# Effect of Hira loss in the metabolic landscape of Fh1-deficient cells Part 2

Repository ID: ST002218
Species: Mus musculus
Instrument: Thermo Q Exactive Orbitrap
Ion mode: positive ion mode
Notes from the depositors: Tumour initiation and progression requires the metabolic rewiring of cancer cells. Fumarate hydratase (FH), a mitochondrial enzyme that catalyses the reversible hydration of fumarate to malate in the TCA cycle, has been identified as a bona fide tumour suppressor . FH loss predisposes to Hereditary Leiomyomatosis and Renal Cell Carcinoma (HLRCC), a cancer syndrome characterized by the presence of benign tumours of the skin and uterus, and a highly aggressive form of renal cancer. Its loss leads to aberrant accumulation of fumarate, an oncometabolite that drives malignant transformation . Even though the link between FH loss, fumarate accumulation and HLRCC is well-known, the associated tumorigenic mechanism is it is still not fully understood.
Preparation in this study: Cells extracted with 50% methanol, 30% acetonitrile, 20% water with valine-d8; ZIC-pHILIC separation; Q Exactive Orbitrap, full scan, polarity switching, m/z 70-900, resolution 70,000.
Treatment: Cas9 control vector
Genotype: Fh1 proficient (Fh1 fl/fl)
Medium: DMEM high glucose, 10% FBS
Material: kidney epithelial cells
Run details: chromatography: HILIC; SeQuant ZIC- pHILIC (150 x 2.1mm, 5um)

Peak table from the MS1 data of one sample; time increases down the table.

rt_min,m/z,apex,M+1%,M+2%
3.09,405.200,1.8e5,-,-
3.11,268.104,7.1e5,10,-
3.11,132.065,5.2e5,-,-
3.11,182.048,1.5e5,-,-
3.13,251.077,6.1e5,12,-
3.13,281.295,4.6e5,25,-
3.13,137.046,4.6e5,-,-
3.13,164.092,2.3e5,-,-
3.13,162.112,1.4e5,-,-
3.13,273.059,1.3e5,-,-
3.15,216.066,2.2e5,-,-
3.15,182.056,1.7e5,-,-
3.15,254.994,1.3e5,-,-
3.17,207.113,1.3e6,-,-
3.17,112.051,5.1e5,-,-
3.20,112.062,4.5e5,-,-
3.20,258.108,3.7e5,-,-
3.20,197.128,1.9e5,-,-
3.20,187.058,1.3e5,-,-
3.22,136.076,6.9e5,-,-
3.22,165.076,4.4e5,-,-
3.22,158.081,3.3e5,-,-
3.22,180.077,3.0e5,-,-
3.22,199.084,1.5e5,-,-
3.24,86.060,7.0e5,-,-
3.24,409.175,4.0e5,22,-
3.24,182.102,3.8e5,-,-
3.24,176.092,2.2e5,-,-
3.24,177.055,1.1e5,-,-
3.26,146.081,1.1e6,-,-
3.26,171.076,1.0e6,9,-
3.26,114.091,9.8e5,-,-
3.28,215.139,7.1e5,10,-
3.28,347.149,6.5e5,16,-
3.28,137.059,5.1e5,-,-
3.28,128.071,2.0e5,-,-
3.28,205.118,1.8e5,-,-
3.28,192.086,1.8e5,-,-
3.28,210.123,1.4e5,-,-
3.28,177.069,1.3e5,-,-
3.28,200.091,1.2e5,-,-
3.30,106.086,1.4e5,-,-
3.30,290.134,1.1e5,-,-
3.32,126.066,2.8e5,-,-
3.32,246.144,1.9e5,-,-
3.34,79.021,7.7e5,-,-
3.34,114.055,5.4e5,-,-
3.34,138.055,1.9e5,-,-
3.36,114.091,9.5e5,-,-
3.36,114.055,5.1e5,-,-
3.39,114.032,2.5e5,-,-
3.41,114.101,2.3e5,-,-
3.41,114.077,1.7e5,-,-
3.41,516.291,1.5e5,-,-
3.43,241.154,1.0e6,-,-
3.43,229.155,3.7e5,22,-
3.43,442.064,1.9e5,-,-
3.43,249.107,1.4e5,-,-
3.43,155.093,1.2e5,-,-
3.45,136.048,8.9e5,-,-
3.45,88.076,5.5e5,-,-
3.45,307.143,3.7e5,-,-
3.45,347.136,1.7e5,-,-
3.45,139.015,1.4e5,-,-
3.47,115.063,1.4e6,5,-
3.47,98.984,5.6e5,-,-
3.47,352.198,4.6e5,-,-
3.47,496.276,2.1e5,-,-
3.47,146.117,2.1e5,-,-
3.47,440.067,1.9e5,-,-
3.47,131.049,1.3e5,-,-
3.47,504.343,1.2e5,-,-
3.49,158.117,6.9e5,-,-
3.49,141.113,4.8e5,-,-
3.49,86.071,2.4e5,-,-
3.49,242.158,1.3e5,-,-
3.49,279.131,1.3e5,-,-
3.51,102.128,1.0e6,-,-
3.51,144.102,1.4e5,-,-
3.53,166.072,9.5e5,8,-
3.53,137.046,3.6e5,-,-
3.53,189.073,1.5e5,-,-
3.53,342.202,1.3e5,-,-
3.53,198.185,1.2e5,-,-
3.55,114.091,1.1e6,-,-
3.55,300.289,7.5e5,20,-
3.55,808.582,1.3e5,-,-
3.55,275.075,1.2e5,-,-
3.57,294.154,6.2e5,-,-
3.57,302.305,3.7e5,-,-
3.57,91.054,3.2e5,-,-
3.57,733.556,2.9e5,-,-
3.57,189.087,1.9e5,-,-
3.57,496.081,1.7e5,-,-
3.57,298.114,1.6e5,-,-
3.57,784.582,1.5e5,-,-
3.57,222.170,1.5e5,-,-
3.57,212.011,1.4e5,-,-
3.57,154.086,1.3e5,-,-
3.57,212.112,1.3e5,-,-
3.59,237.087,9.1e5,-,-
3.59,166.027,7.9e5,-,-
3.59,121.078,5.0e5,-,-
3.59,120.044,3.7e5,-,-
3.59,494.084,3.6e5,-,-
3.59,215.094,2.8e5,-,-
3.59,512.249,2.5e5,-,-
3.59,212.077,1.8e5,-,-
3.59,332.169,1.7e5,-,-
3.59,424.186,1.7e5,-,-
3.59,316.136,1.5e5,-,-
3.59,212.124,1.4e5,-,-
3.61,193.095,1.1e6,-,-
3.61,166.143,9.2e5,-,-
3.61,758.568,6.5e5,44,-
3.61,120.116,5.5e5,-,-
3.61,787.602,2.1e5,53,-
3.61,126.091,1.3e5,-,-
3.61,103.052,1.2e5,-,-
3.63,732.553,7.4e5,-,-
3.63,548.296,7.1e5,-,-
3.63,760.584,6.5e5,45,-
3.63,212.103,4.0e5,-,-
3.63,259.069,3.9e5,-,-
3.63,77.038,3.3e5,-,-
3.63,212.063,2.9e5,-,-
3.63,105.070,2.7e5,-,-
3.63,212.081,1.9e5,-,-
3.63,212.179,1.5e5,-,-
3.63,569.314,1.2e5,-,-
3.66,421.138,6.5e5,-,-
3.66,91.054,5.6e5,-,-
3.66,339.621,5.4e5,-,-
3.66,212.105,4.9e5,-,-
3.66,148.076,4.7e5,-,-
3.66,119.073,3.8e5,-,-
3.66,261.144,3.7e5,-,-
3.66,161.107,3.6e5,-,-
3.66,175.108,3.3e5,-,-
3.66,79.053,2.0e5,-,-
3.66,353.146,1.2e5,-,-
3.68,377.174,1.2e6,21,-
3.68,188.068,6.3e5,-,-
3.68,132.052,5.5e5,-,-
3.68,786.599,5.2e5,-,-
3.68,102.046,4.7e5,-,-
3.68,331.165,4.5e5,-,-
3.68,492.087,4.4e5,-,-
3.68,82.053,3.0e5,-,-
3.68,172.075,2.6e5,-,-
3.68,209.069,2.2e5,-,-
3.70,166.096,1.2e6,-,-
3.70,166.100,8.7e5,-,-
3.70,120.087,5.8e5,-,-
3.70,166.115,5.8e5,-,-
3.70,536.164,2.9e5,-,-
3.70,241.079,2.8e5,-,-
3.70,226.082,2.7e5,-,-
3.70,93.070,2.4e5,-,-
3.70,704.521,2.3e5,-,-
3.72,203.103,7.7e5,-,-
3.72,120.045,5.3e5,-,-
3.72,98.984,5.3e5,-,-
3.72,121.065,3.2e5,-,-
3.72,730.537,3.1e5,-,-
3.72,505.221,2.7e5,-,-
3.72,384.176,2.6e5,-,-
3.72,232.129,2.6e5,-,-
3.72,186.076,2.4e5,-,-
3.72,421.200,2.2e5,-,-
3.72,782.566,2.1e5,-,-
3.72,556.361,2.1e5,-,-
3.74,79.021,8.7e5,-,-
3.74,166.072,7.0e5,-,-
3.74,212.087,3.9e5,-,-
3.74,77.038,3.6e5,-,-
3.74,568.311,3.3e5,-,-
3.74,478.254,2.4e5,-,-
3.74,550.708,2.1e5,-,-
3.76,281.140,5.1e5,-,-
3.76,261.121,4.3e5,-,-
3.76,446.218,3.2e5,-,-
3.76,275.103,2.9e5,-,-
3.76,447.160,2.5e5,-,-
3.76,183.078,1.8e5,-,-
3.76,385.101,1.8e5,-,-
3.76,166.147,1.7e5,-,-
3.76,470.239,1.4e5,-,-
3.76,410.183,1.4e5,-,-
3.76,89.071,1.4e5,-,-
3.78,86.096,7.8e5,-,-
3.78,446.168,5.0e5,-,-
3.78,549.299,1.8e5,-,-
3.78,212.109,1.7e5,-,-
3.78,242.158,1.5e5,-,-
3.78,340.122,1.4e5,-,-
3.78,280.144,1.3e5,-,-
3.80,118.086,9.8e5,-,-
3.80,137.081,3.1e5,-,-
3.80,227.139,2.7e5,-,-
3.80,298.114,2.1e5,-,-
3.80,111.055,2.1e5,-,-
3.80,461.139,2.0e5,-,-
3.80,445.666,1.5e5,-,-
3.80,298.166,1.4e5,-,-
3.80,163.054,1.3e5,-,-
3.80,425.178,1.1e5,-,-
3.82,130.050,1.3e6,-,-
3.82,212.128,1.7e5,-,-
3.82,91.054,1.4e5,-,-
3.82,330.060,1.4e5,-,-
3.82,107.070,1.3e5,-,-
3.82,200.172,1.3e5,-,-
3.82,392.287,1.3e5,-,-
3.82,810.598,1.3e5,-,-
3.82,433.283,1.3e5,-,-
3.84,128.071,1.2e5,-,-
3.87,191.085,7.7e5,-,-
3.87,98.984,5.1e5,-,-
3.87,170.081,2.1e5,-,-
3.87,99.055,1.4e5,-,-
3.91,315.158,3.0e5,-,-
3.91,404.236,2.3e5,-,-
3.93,262.165,6.4e5,14,-
3.93,98.984,5.2e5,-,-
3.93,111.067,2.4e5,-,-
3.93,212.078,1.4e5,-,-
3.93,87.044,1.2e5,-,-
3.95,114.091,9.9e5,-,-
3.95,158.081,3.7e5,-,-
3.95,146.027,3.4e5,-,-
3.97,86.060,3.8e5,-,-
3.97,342.202,2.6e5,-,-
3.97,137.046,2.2e5,-,-
3.97,401.247,1.6e5,-,-
3.97,221.138,1.5e5,-,-
3.97,172.097,1.5e5,-,-
3.97,144.065,1.4e5,-,-
3.97,177.069,1.4e5,-,-
3.97,306.181,1.2e5,-,-
3.99,298.097,4.2e5,-,-
3.99,240.142,3.9e5,-,-
3.99,246.124,1.5e5,-,-
3.99,162.022,1.3e5,-,-
3.99,212.009,1.1e5,-,-
4.01,144.102,8.0e5,-,-
4.01,332.185,2.1e5,-,-
4.01,201.123,1.5e5,-,-
4.01,167.163,1.2e5,-,-
4.01,146.081,1.2e5,-,-
4.01,237.169,1.2e5,-,-
4.01,215.023,1.2e5,-,-
4.01,191.128,1.1e5,-,-
4.04,228.098,8.8e5,11,-
4.04,186.124,1.7e5,-,-
4.04,221.092,1.2e5,-,-
4.06,159.113,6.5e5,-,-
4.06,161.092,3.5e5,-,-
4.06,76.076,3.2e5,-,-
4.06,365.207,1.9e5,-,-
4.06,522.379,1.2e5,-,-
4.08,455.188,1.8e5,-,-
4.08,102.055,1.6e5,-,-
4.08,239.149,1.4e5,-,-
4.08,477.310,1.3e5,-,-
4.10,436.254,1.7e5,-,-
4.10,191.111,1.5e5,-,-
4.10,526.431,1.4e5,-,-
4.10,704.521,1.4e5,-,-
4.10,136.112,1.3e5,-,-
4.10,359.218,1.3e5,-,-
4.10,210.113,1.2e5,-,-
4.12,88.076,5.0e5,-,-
4.12,439.185,2.7e5,-,-
4.12,142.086,2.3e5,-,-
4.16,319.054,3.0e5,-,-
4.16,487.653,1.6e5,-,-
4.18,132.060,9.2e5,-,-
4.18,132.092,5.6e5,-,-
4.18,198.087,2.6e5,-,-
4.18,246.133,1.3e5,-,-
4.18,94.065,1.3e5,-,-
4.20,530.143,5.1e5,-,-
4.20,98.984,4.1e5,-,-
4.20,126.091,1.6e5,-,-
4.20,421.200,1.4e5,-,-
4.20,808.583,1.3e5,-,-
4.22,371.237,4.7e5,-,-
4.22,204.119,4.2e5,-,-
4.24,129.102,4.7e5,-,-
4.24,350.192,4.3e5,-,-
4.24,452.167,2.8e5,-,-
4.24,202.071,1.9e5,-,-
4.24,258.108,1.6e5,-,-
4.24,222.170,1.5e5,-,-
4.26,132.143,8.9e5,-,-
4.26,303.056,2.5e5,-,-
4.26,106.086,1.6e5,-,-
4.26,405.190,1.3e5,-,-
4.28,79.021,9.3e5,-,-
4.28,174.014,4.5e5,-,-
4.28,184.061,2.4e5,-,-
4.28,318.300,2.2e5,-,-
4.28,257.053,2.0e5,-,-
4.28,108.081,1.4e5,-,-
4.31,385.101,4.2e5,-,-
4.31,444.270,3.2e5,22,-
4.31,87.093,2.3e5,-,-
4.33,216.066,2.0e5,-,-
4.35,187.108,9.6e5,-,-
4.35,209.092,8.6e5,17,-
4.35,171.076,7.6e5,-,-
4.35,784.582,1.3e5,-,-
4.35,325.038,1.2e5,-,-
4.35,306.181,1.2e5,-,-
4.37,118.081,4.8e5,-,-
4.37,208.064,1.3e5,-,-
4.39,145.049,7.0e5,-,-
4.39,192.066,2.1e5,-,-
4.39,401.247,1.7e5,-,-
4.39,321.202,1.7e5,-,-
4.39,410.184,1.4e5,-,-
4.39,239.149,1.2e5,-,-
4.39,596.189,1.1e5,-,-
4.41,131.053,4.3e5,-,-
4.41,116.107,1.6e5,-,-
4.43,116.071,8.1e5,7,-
4.43,300.120,1.8e5,-,-
4.43,354.285,1.6e5,-,-
4.43,144.065,1.6e5,-,-
4.43,136.112,1.4e5,-,-
4.43,275.258,1.2e5,-,-
4.43,119.039,1.2e5,-,-
4.45,98.983,4.3e5,-,-
4.45,84.044,3.8e5,-,-
4.45,191.103,2.9e5,-,-
4.45,330.126,2.2e5,-,-
4.45,186.124,1.6e5,-,-
4.45,200.173,1.3e5,-,-
4.45,170.081,1.2e5,-,-
4.45,445.666,1.2e5,-,-
4.47,127.073,1.4e6,-,-
4.47,102.128,1.1e6,-,-
4.47,118.094,5.3e5,-,-
4.47,132.119,5.2e5,-,-
4.47,88.076,4.7e5,-,-
4.47,534.327,4.3e5,36,-
4.47,217.118,4.0e5,-,-
4.47,100.112,2.4e5,-,-
4.47,373.164,2.2e5,-,-
4.47,148.060,2.1e5,-,-
4.47,316.284,1.6e5,-,-
4.47,74.060,1.4e5,-,-
4.47,158.118,1.3e5,-,-
4.47,521.335,1.3e5,-,-
4.47,128.071,1.2e5,-,-
4.49,131.107,2.3e5,-,-
4.49,347.170,2.2e5,-,-
4.49,202.119,1.6e5,-,-
4.52,79.021,9.4e5,-,-
4.52,118.050,6.0e5,-,-
4.52,118.071,4.0e5,-,-
4.52,81.045,3.8e5,-,-
4.52,118.102,2.6e5,-,-
4.54,118.097,5.0e5,-,-
4.54,141.066,4.8e5,-,-
4.54,132.122,1.9e5,-,-
4.54,186.113,1.3e5,-,-
4.56,114.091,1.1e6,-,-
4.56,119.084,8.9e5,-,-
4.56,98.984,5.0e5,-,-
4.56,86.093,2.9e5,-,-
4.56,140.068,2.9e5,-,-
4.56,275.103,2.7e5,-,-
4.56,404.236,2.2e5,-,-
4.58,119.083,1.0e6,-,-
4.58,460.099,5.2e5,-,-
4.60,132.060,8.4e5,-,-
4.60,80.049,3.1e5,-,-
4.60,515.315,2.7e5,-,-
4.60,112.050,2.3e5,-,-
4.62,423.183,1.3e6,18,-
4.62,257.147,6.8e5,-,-
4.62,339.621,6.6e5,-,-
4.62,132.086,6.3e5,-,-
4.62,174.132,3.7e5,-,-
4.62,118.093,3.7e5,-,-
4.64,343.190,9.8e5,-,-
4.64,458.102,5.0e5,-,-
4.64,564.358,3.2e5,-,-
4.64,115.075,2.8e5,-,-
4.64,280.139,2.7e5,-,-
4.64,176.066,2.5e5,-,-
4.64,135.101,2.4e5,-,-
4.64,132.133,1.8e5,-,-
4.66,211.069,1.1e6,-,-
4.66,132.117,8.9e5,-,-
4.66,514.312,6.9e5,-,-
4.66,118.122,5.6e5,-,-
4.66,288.192,4.4e5,-,-
